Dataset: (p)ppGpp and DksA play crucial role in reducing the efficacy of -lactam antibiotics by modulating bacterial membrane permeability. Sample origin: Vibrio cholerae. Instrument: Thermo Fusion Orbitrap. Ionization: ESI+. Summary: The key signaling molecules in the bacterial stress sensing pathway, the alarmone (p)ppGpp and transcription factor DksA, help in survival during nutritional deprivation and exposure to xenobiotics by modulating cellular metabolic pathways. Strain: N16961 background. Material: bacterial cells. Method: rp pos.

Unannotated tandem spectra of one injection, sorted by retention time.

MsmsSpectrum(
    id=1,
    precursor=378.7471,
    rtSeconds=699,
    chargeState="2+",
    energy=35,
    peak_mz=np.array([136.9317,154.9423,172.9528,192.9584,197.9846,210.9688,228.9793,321.2116,322.2148,447.1845,449.1990,457.2050,458.2076,459.2160,475.2151,476.2185,477.2295,489.2315,490.2359,712.4302,713.4457,714.4501]),
    RelativeIntensity=np.array([63,55,26,29,12,51,15,12,9,9,13,51,54,15,100,92,37,8,9,8,20,10])
)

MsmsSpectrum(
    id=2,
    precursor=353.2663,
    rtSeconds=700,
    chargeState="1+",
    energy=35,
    peak_mz=np.array([353.2680]),
    RelativeIntensity=np.array([100])
)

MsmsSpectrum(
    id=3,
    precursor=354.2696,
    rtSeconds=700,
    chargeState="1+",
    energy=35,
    peak_mz=np.array([353.2679,354.2713]),
    RelativeIntensity=np.array([14,100])
)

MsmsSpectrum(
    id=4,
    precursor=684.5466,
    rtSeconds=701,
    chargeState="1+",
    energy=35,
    peak_mz=np.array([353.2680,354.2715]),
    RelativeIntensity=np.array([100,82])
)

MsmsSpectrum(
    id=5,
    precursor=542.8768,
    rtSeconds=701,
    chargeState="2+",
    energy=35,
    peak_mz=np.array([136.9317,154.9424,192.9583,197.9846,210.9688,321.2118,377.7399,378.2409,401.1782,429.1735,447.1841,457.2047,458.2087,475.2154,476.2187,510.2524,542.8796,575.5066,711.4307,712.4346,787.4836,788.4915]),
    RelativeIntensity=np.array([9,6,8,7,12,7,24,10,6,9,11,59,9,100,15,21,24,15,26,6,15,6])
)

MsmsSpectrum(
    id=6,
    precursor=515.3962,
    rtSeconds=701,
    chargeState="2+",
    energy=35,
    peak_mz=np.array([71.0860,81.0704,85.1017,95.0861,109.1018,112.0287,131.0022,149.0128,223.0499,231.1441,231.6456,295.1956,313.2065,313.2751,327.2222,331.2171,350.2595,350.7612,369.2328,387.2436,388.2472,515.3987]),
    RelativeIntensity=np.array([3,2,2,3,1,9,3,4,7,18,3,2,10,3,4,2,100,30,1,10,1,1])
)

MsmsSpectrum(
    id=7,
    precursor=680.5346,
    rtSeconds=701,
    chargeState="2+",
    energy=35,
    peak_mz=np.array([71.0860,81.0704,85.1017,95.0861,109.1018,112.0287,131.0022,149.0128,223.0499,231.1441,231.6457,295.1958,313.2065,313.2751,350.2596,350.7612,369.2331,387.2436,515.3988,515.9005]),
    RelativeIntensity=np.array([3,1,2,2,1,7,3,1,5,14,2,6,6,2,100,26,1,8,13,6])
)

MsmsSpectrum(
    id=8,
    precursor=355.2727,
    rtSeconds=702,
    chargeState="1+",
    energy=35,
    peak_mz=np.array([57.0702,173.5483,355.2737]),
    RelativeIntensity=np.array([1,2,100])
)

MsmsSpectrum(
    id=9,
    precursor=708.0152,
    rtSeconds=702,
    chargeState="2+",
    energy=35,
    peak_mz=np.array([136.9317,179.9741,192.9581,197.9846,210.9687,321.2114,377.7400,378.2421,401.1783,429.1734,447.1840,457.2046,458.2082,475.2153,476.2188,489.2311,510.2527,542.8793,543.3810,575.5060,711.4303,787.4830]),
    RelativeIntensity=np.array([4,4,5,4,6,4,15,4,4,8,8,49,6,78,10,5,16,100,48,11,11,11])
)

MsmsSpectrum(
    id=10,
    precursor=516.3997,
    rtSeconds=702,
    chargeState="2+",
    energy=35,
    peak_mz=np.array([71.0860,85.1017,95.0861,109.1018,112.0287,131.0022,149.0128,223.0499,231.1440,231.6456,232.1471,295.1958,296.1993,313.2065,313.2750,314.2099,350.2594,350.7612,351.2624,351.7634,387.2436,388.2471]),
    RelativeIntensity=np.array([5,4,4,2,15,10,4,11,21,12,3,11,4,14,4,6,74,100,40,5,12,6])
)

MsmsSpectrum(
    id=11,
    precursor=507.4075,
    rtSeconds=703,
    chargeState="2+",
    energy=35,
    peak_mz=np.array([57.0703,71.0860,81.0704,83.0860,85.1017,95.0860,104.0399,109.1018,159.0512,207.0721,223.1551,223.6563,239.2381,313.2751,315.2393,333.2495,342.2705,342.7718,371.2658,372.2684,427.2921,445.3033]),
    RelativeIntensity=np.array([3,8,4,3,5,7,7,3,3,14,12,3,2,6,4,4,100,40,58,13,2,2])
)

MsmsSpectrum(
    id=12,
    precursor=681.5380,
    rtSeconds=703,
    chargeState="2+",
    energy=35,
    peak_mz=np.array([71.0860,85.1017,95.0861,112.0287,131.0022,223.0499,231.1440,231.6457,295.1958,296.1992,313.2065,313.2752,314.2098,350.2596,350.7613,351.2625,351.7635,387.2436,388.2471,515.3992,515.9005,516.4020]),
    RelativeIntensity=np.array([4,3,3,12,6,9,18,10,8,3,10,3,3,91,100,34,4,10,4,6,16,10])
)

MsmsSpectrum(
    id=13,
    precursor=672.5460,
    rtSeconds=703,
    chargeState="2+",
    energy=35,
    peak_mz=np.array([71.0860,81.0703,83.0860,85.1017,89.0602,95.0860,104.0398,109.1017,207.0721,223.1550,223.6564,313.2749,315.2395,333.2495,342.2705,342.7718,371.2658,372.2683,427.2923,445.3041,507.4098,507.9113]),
    RelativeIntensity=np.array([6,3,3,4,3,5,5,3,12,15,3,6,2,3,100,34,46,9,3,2,7,4])
)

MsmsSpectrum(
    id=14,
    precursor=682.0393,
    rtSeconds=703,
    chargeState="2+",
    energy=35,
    peak_mz=np.array([71.0860,85.1017,95.0860,112.0287,131.0021,223.0499,231.1440,231.6455,295.1955,313.2063,313.2754,314.2095,350.2592,350.7610,351.2623,351.7633,352.2556,387.2432,388.2470,515.9007,516.4017,516.9028]),
    RelativeIntensity=np.array([5,4,4,12,7,9,13,12,7,9,4,5,62,100,66,19,11,8,5,10,15,7])
)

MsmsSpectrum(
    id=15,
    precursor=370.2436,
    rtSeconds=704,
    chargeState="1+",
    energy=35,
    peak_mz=np.array([57.0702,69.0702,69.9280,73.0471,83.0233,83.0861,86.0789,91.0579,94.9552,156.9753,182.0069,194.9916,220.0235,223.1915,285.0104,291.6779,294.3375,294.6935,350.2603,355.0713]),
    RelativeIntensity=np.array([73,54,43,64,47,45,37,100,39,94,94,63,53,42,65,41,39,37,52,86])
)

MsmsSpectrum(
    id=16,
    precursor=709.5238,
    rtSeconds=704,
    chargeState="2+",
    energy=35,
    peak_mz=np.array([136.9317,192.9584,197.9847,210.9687,447.1841,449.1995,457.2048,458.2079,459.2191,475.2154,476.2189,477.2296,510.2522,511.2559,542.8789,543.3812,543.8851,544.3879,544.8896,577.5203,713.4456,789.4934]),
    RelativeIntensity=np.array([10,8,8,11,10,20,29,16,9,53,32,27,23,9,8,30,100,83,23,10,11,10])
)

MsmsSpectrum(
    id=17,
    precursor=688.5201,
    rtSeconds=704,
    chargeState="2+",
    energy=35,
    peak_mz=np.array([67.0547,69.0704,71.0860,81.0704,83.0860,95.0860,97.1017,109.1017,121.1018,123.1176,135.1174,237.2223,239.2383,280.2648,311.1680,313.2752,329.1786,358.2456,385.2059,403.2158,547.4745,697.4729]),
    RelativeIntensity=np.array([4,5,3,7,6,8,4,4,5,3,4,4,3,3,3,16,6,7,4,8,100,4])
)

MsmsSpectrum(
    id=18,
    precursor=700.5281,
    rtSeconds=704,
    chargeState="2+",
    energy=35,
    peak_mz=np.array([194.9908,213.0015,394.2615,431.2063,433.2224,438.2494,451.2331,459.2377,476.2624,494.2745,495.2753,534.8903,535.3916,535.8953,575.5054,576.5094,669.4346,743.4720,744.4756,745.4790,771.5054,772.5089]),
    RelativeIntensity=np.array([13,24,13,28,17,12,25,32,13,53,17,70,100,69,50,22,12,44,25,13,26,22])
)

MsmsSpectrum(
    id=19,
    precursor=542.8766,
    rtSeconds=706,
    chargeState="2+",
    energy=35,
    peak_mz=np.array([136.9317,154.9424,179.9742,192.9582,197.9846,210.9687,321.2115,377.7403,401.1783,429.1735,447.1839,457.2046,458.2080,475.2154,476.2184,510.2524,542.8792,575.5062,711.4302,712.4343,787.4832,788.4865]),
    RelativeIntensity=np.array([8,7,5,9,7,12,8,22,6,11,10,63,9,100,13,21,21,15,24,8,16,6])
)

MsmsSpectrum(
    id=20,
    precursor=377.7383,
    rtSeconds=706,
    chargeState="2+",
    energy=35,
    peak_mz=np.array([136.9317,154.9423,172.9529,179.9740,192.9581,197.9845,210.9687,228.9794,293.1797,319.1953,321.2116,339.2222,373.1466,401.1783,429.1737,447.1837,457.2045,458.2080,475.2153,476.2186,489.2310,711.4286]),
    RelativeIntensity=np.array([30,23,8,5,16,7,23,8,3,3,12,6,2,5,7,8,60,13,100,23,9,4])
)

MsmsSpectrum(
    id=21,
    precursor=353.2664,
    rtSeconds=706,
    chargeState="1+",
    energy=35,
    peak_mz=np.array([353.2678]),
    RelativeIntensity=np.array([100])
)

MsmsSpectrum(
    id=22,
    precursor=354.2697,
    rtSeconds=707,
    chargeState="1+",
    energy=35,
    peak_mz=np.array([173.5481,354.2712]),
    RelativeIntensity=np.array([2,100])
)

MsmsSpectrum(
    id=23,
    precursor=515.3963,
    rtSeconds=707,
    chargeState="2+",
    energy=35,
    peak_mz=np.array([55.0180,71.0858,73.0287,89.0058,112.0284,115.0216,143.0167,161.0273,173.5352,185.1150,223.0497,231.1436,257.2687,284.2690,295.1951,313.2055,313.2753,329.2149,350.2591,350.7608,387.2433,515.3998]),
    RelativeIntensity=np.array([12,4,3,11,7,22,60,4,12,6,6,13,4,4,4,10,4,23,100,30,5,4])
)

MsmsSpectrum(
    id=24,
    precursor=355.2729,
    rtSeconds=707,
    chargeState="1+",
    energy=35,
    peak_mz=np.array([52.0390,58.1794,66.2895,101.7338,141.2708,166.4153,173.5349,198.4228,200.5985,355.2732]),
    RelativeIntensity=np.array([5,4,4,6,5,4,19,6,5,100])
)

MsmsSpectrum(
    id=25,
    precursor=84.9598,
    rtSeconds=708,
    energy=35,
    peak_mz=np.array([50.0666,56.9650,57.2930,59.2336,72.0580]),
    RelativeIntensity=np.array([38,100,41,38,43])
)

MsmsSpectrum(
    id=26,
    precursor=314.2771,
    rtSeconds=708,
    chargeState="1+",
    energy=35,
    peak_mz=np.array([57.0702,58.0736,69.0701,71.0858,95.0860,119.9792,149.9687,149.9905,149.9981,235.9917,311.1041,314.2787]),
    RelativeIntensity=np.array([46,26,27,27,65,25,37,37,23,25,26,100])
)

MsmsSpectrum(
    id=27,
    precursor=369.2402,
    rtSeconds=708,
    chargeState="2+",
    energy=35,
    peak_mz=np.array([57.0701,67.0544,69.0702,71.0858,95.0857,100.8684,112.8755,156.9751,172.9137,182.0068,194.9908,200.0174,220.0224,238.0334,295.2135,323.2444,369.2415,431.2057,459.2376,574.1295,649.5551,695.4525]),
    RelativeIntensity=np.array([58,20,27,27,19,20,17,80,19,97,46,53,33,71,39,40,28,62,67,19,21,100])
)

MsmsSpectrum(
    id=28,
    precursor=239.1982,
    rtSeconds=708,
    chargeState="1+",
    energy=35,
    peak_mz=np.array([71.0859,81.0702,84.9601,92.9857,95.0860,109.1014,168.9451,172.8747,182.8445,239.1992]),
    RelativeIntensity=np.array([8,16,13,9,19,12,9,8,9,100])
)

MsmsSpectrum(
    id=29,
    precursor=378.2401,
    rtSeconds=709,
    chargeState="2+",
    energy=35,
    peak_mz=np.array([136.9317,154.9423,172.9530,179.9740,192.9581,197.9846,210.9687,228.9795,321.2115,339.2220,401.1782,429.1734,447.1837,449.1999,457.2045,458.2077,459.2180,475.2153,476.2187,477.2291,489.2307,713.4446]),
    RelativeIntensity=np.array([35,30,10,6,18,9,31,8,13,7,7,8,8,8,62,11,4,100,22,10,8,9])
)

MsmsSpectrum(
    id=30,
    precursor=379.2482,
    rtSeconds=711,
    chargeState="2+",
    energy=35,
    peak_mz=np.array([136.9317,154.9423,172.9530,192.9580,197.9848,210.9686,228.9793,321.2116,339.2220,431.1879,449.1993,450.2038,457.2046,458.2080,459.2186,475.2155,476.2185,477.2295,478.2368,479.2057,713.4449,714.4487]),
    RelativeIntensity=np.array([100,80,39,45,15,84,29,23,12,23,63,15,46,32,30,91,49,82,12,12,51,23])
)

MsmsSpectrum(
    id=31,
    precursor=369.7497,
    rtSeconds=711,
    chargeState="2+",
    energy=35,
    peak_mz=np.array([56.4408,57.0701,67.0545,69.0701,71.0858,81.0702,95.0859,138.9647,156.9754,173.5368,182.0068,194.9909,200.0179,220.0220,238.0332,295.2133,323.2442,377.5188,431.2066,459.2383,695.4531,696.4520]),
    RelativeIntensity=np.array([29,65,39,34,26,25,38,29,97,29,100,55,57,50,53,33,28,26,71,92,88,58])
)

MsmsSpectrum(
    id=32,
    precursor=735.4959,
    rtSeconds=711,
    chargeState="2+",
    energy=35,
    peak_mz=np.array([67.0545,69.0701,81.0701,83.0858,95.0858,97.1016,135.1172,290.9352,333.9783,429.1732,447.1834,457.2050,475.2155,509.1383,527.1510,555.1833,570.1912,575.5058,576.5093,598.2245,735.4985,895.4913]),
    RelativeIntensity=np.array([7,8,12,8,11,6,7,15,6,6,12,24,42,6,8,11,13,100,23,16,11,7])
)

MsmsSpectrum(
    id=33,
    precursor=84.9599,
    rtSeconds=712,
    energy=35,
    peak_mz=np.array([50.9350,52.5321,56.0847,56.9651,60.5669,80.5041,82.6529]),
    RelativeIntensity=np.array([47,41,46,100,41,44,42])
)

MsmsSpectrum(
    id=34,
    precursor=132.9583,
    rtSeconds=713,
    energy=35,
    peak_mz=np.array([64.0805,68.9826,70.9982,72.9512,73.0650,86.9932,91.0243,100.0761,101.0089,105.0038,105.0702,119.0195,123.0143]),
    RelativeIntensity=np.array([3,56,4,3,12,100,5,3,17,91,4,48,7])
)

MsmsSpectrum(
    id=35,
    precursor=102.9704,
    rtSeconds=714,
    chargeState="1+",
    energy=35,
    peak_mz=np.array([92.9980,100.9966]),
    RelativeIntensity=np.array([100,89])
)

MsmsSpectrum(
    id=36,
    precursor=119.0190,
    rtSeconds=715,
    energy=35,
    peak_mz=np.array([53.0468,76.0593,80.0835,100.8728]),
    RelativeIntensity=np.array([83,77,85,100])
)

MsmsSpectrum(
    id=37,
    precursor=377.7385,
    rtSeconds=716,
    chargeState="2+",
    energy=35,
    peak_mz=np.array([136.9317,154.9423,172.9528,179.9740,192.9581,197.9845,210.9688,215.9955,228.9794,319.1957,321.2114,322.2150,339.2221,401.1784,429.1735,447.1831,457.2046,458.2076,475.2153,476.2187,489.2309,711.4302]),
    RelativeIntensity=np.array([25,21,8,5,12,7,21,2,6,3,12,2,5,6,7,7,53,13,100,21,6,4])
)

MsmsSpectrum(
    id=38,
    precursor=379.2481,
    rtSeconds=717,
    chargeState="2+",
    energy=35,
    peak_mz=np.array([136.9318,154.9424,172.9530,192.9581,197.9847,210.9689,228.9791,321.2115,431.1895,449.1994,450.2030,457.2048,458.2091,459.2170,461.1979,475.2150,476.2190,477.2292,478.2335,479.2086,713.4457,714.4476]),
    RelativeIntensity=np.array([100,83,45,50,13,80,23,21,28,94,18,44,33,24,13,95,54,87,21,14,62,18])
)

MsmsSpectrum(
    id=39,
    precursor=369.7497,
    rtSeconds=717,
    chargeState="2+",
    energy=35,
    peak_mz=np.array([50.1087,53.6149,53.9605,57.0702,80.6351,87.6982,149.9868,173.5367,180.7939,182.0069,190.1536,191.8699,194.9911,218.1396,220.0228,238.0332,302.7289,358.7970,459.2388,613.8770,695.4574,696.4508]),
    RelativeIntensity=np.array([32,33,32,33,34,36,40,100,34,51,35,38,34,33,37,50,32,37,50,33,53,42])
)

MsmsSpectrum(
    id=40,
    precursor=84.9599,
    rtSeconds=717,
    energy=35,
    peak_mz=np.array([53.8804,56.9650,60.3408,60.5268,63.6779,65.6377,65.6457,69.6438,74.2040]),
    RelativeIntensity=np.array([42,100,42,39,43,45,41,48,40])
)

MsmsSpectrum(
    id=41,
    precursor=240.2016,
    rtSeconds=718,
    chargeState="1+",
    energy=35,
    peak_mz=np.array([93.9613,210.9805,240.2025]),
    RelativeIntensity=np.array([22,22,100])
)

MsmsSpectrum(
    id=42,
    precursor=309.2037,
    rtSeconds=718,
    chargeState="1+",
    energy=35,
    peak_mz=np.array([62.0532,84.9600,107.1316,201.8068,309.2047]),
    RelativeIntensity=np.array([5,12,6,5,100])
)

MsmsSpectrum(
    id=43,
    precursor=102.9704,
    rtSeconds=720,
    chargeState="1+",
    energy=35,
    peak_mz=np.array([50.4779,54.6195,56.0346,62.2925,63.9875,74.4652,89.7340]),
    RelativeIntensity=np.array([92,86,81,88,87,100,84])
)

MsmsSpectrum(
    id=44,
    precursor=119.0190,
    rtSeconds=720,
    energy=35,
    peak_mz=np.array([56.4694,56.5832,57.7083,63.1325,72.0810,75.8455,87.5503,93.0084,95.0675]),
    RelativeIntensity=np.array([64,65,59,56,100,64,65,62,62])
)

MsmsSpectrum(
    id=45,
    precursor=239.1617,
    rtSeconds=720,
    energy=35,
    peak_mz=np.array([70.0669,84.9600,86.9642,97.0551,103.9036,130.8552,230.1661,239.1629]),
    RelativeIntensity=np.array([15,39,16,13,15,17,13,100])
)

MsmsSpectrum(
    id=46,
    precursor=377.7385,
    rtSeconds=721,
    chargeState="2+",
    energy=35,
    peak_mz=np.array([136.9317,154.9424,172.9528,173.5342,192.9581,197.9844,210.9688,228.9790,321.2117,339.2221,401.1789,419.1907,429.1734,447.1833,457.2044,458.2078,475.2152,476.2178,489.2315,575.5035,613.0715,711.4283]),
    RelativeIntensity=np.array([23,23,7,6,10,5,19,5,12,7,5,3,8,8,48,10,100,22,6,4,3,3])
)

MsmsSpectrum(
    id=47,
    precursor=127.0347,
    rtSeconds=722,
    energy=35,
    peak_mz=np.array([60.9867,67.0544,78.9974,79.0546,81.0702,97.0079,99.0037,106.0010,109.1016,111.0235,113.0192,127.0351]),
    RelativeIntensity=np.array([54,65,34,36,39,34,66,26,54,43,100,37])
)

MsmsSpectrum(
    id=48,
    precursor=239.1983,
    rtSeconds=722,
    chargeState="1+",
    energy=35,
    peak_mz=np.array([53.0239,84.9600,122.9264,239.1991]),
    RelativeIntensity=np.array([5,14,6,100])
)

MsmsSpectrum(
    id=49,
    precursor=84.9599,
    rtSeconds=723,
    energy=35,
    peak_mz=np.array([56.9650,58.9408,61.0691,65.0640]),
    RelativeIntensity=np.array([100,36,30,34])
)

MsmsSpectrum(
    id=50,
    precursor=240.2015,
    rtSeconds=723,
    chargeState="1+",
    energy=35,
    peak_mz=np.array([64.0865,87.0911,215.9085,217.2343,240.2016]),
    RelativeIntensity=np.array([42,38,36,45,100])
)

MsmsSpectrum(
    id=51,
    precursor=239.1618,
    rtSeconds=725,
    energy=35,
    peak_mz=np.array([62.8861,84.0436,84.9600,92.9806,95.0859,150.1980,150.9868,157.1580,239.1630]),
    RelativeIntensity=np.array([11,12,29,10,14,12,13,11,100])
)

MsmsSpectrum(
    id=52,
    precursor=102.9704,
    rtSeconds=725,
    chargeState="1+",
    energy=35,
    peak_mz=np.array([50.0250,50.7710,50.8067,51.2561,55.1583,80.2701,84.7357,87.0314]),
    RelativeIntensity=np.array([90,76,84,96,89,94,84,100])
)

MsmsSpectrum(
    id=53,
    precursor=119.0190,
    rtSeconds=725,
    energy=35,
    peak_mz=np.array([50.1586,58.8146,79.1367,109.8942]),
    RelativeIntensity=np.array([94,100,83,94])
)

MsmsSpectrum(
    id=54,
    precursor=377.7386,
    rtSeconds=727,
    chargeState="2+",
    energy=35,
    peak_mz=np.array([52.3103,55.6150,55.6314,60.6654,71.3784,83.3299,96.5631,105.0700,136.9315,154.9422,168.0899,172.9523,192.9578,205.2524,207.2781,210.9685,219.3797,291.4587,457.2054,475.2156,476.2189,597.6715]),
    RelativeIntensity=np.array([9,9,9,8,9,8,8,8,17,10,9,10,15,9,8,12,8,11,37,100,17,10])
)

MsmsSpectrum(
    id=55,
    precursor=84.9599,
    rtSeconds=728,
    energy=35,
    peak_mz=np.array([50.2901,54.6068,54.8550,55.1199,56.9650,57.9391,58.3903,58.4120,60.1170,63.6026,77.1697,79.2704]),
    RelativeIntensity=np.array([54,54,51,55,100,51,54,50,74,68,55,61])
)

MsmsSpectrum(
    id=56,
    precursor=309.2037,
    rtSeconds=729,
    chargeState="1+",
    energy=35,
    peak_mz=np.array([63.9071,75.9641,84.9600,259.2779,309.2047]),
    RelativeIntensity=np.array([6,6,16,7,100])
)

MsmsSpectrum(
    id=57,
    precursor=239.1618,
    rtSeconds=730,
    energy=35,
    peak_mz=np.array([69.0700,72.9377,84.8907,84.9599,86.1179,180.2200,200.7847,239.1629]),
    RelativeIntensity=np.array([15,12,14,20,14,13,12,100])
)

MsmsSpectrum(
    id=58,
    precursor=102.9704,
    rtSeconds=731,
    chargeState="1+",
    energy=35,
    peak_mz=np.array([50.0800,53.3317,56.6088,60.5114,66.1181,69.6830,69.9863,73.5861,79.4393,82.4539,83.6719,85.3759]),
    RelativeIntensity=np.array([77,68,86,100,86,85,74,71,79,89,88,77])
)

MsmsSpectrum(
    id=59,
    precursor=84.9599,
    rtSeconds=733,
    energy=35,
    peak_mz=np.array([50.8508,56.9651,62.1304,68.4369,69.0256,84.9601]),
    RelativeIntensity=np.array([41,100,43,42,39,50])
)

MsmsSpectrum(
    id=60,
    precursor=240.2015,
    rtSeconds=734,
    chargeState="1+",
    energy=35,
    peak_mz=np.array([134.9038,168.9782,228.8074,240.2027]),
    RelativeIntensity=np.array([38,32,33,100])
)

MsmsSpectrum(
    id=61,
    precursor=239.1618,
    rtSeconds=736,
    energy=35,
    peak_mz=np.array([212.0999,239.1629]),
    RelativeIntensity=np.array([12,100])
)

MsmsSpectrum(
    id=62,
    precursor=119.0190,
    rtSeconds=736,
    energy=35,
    peak_mz=np.array([57.5378,61.5295,63.4751,64.3261,85.5280,112.2481]),
    RelativeIntensity=np.array([75,70,75,86,100,69])
)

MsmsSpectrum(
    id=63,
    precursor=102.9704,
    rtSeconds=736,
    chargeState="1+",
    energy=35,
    peak_mz=np.array([51.5229,55.8391,57.1364,60.8016,63.2960,78.0322,79.2150,79.3960,85.8832,86.6401,97.3427]),
    RelativeIntensity=np.array([88,72,82,90,91,92,100,76,78,81,79])
)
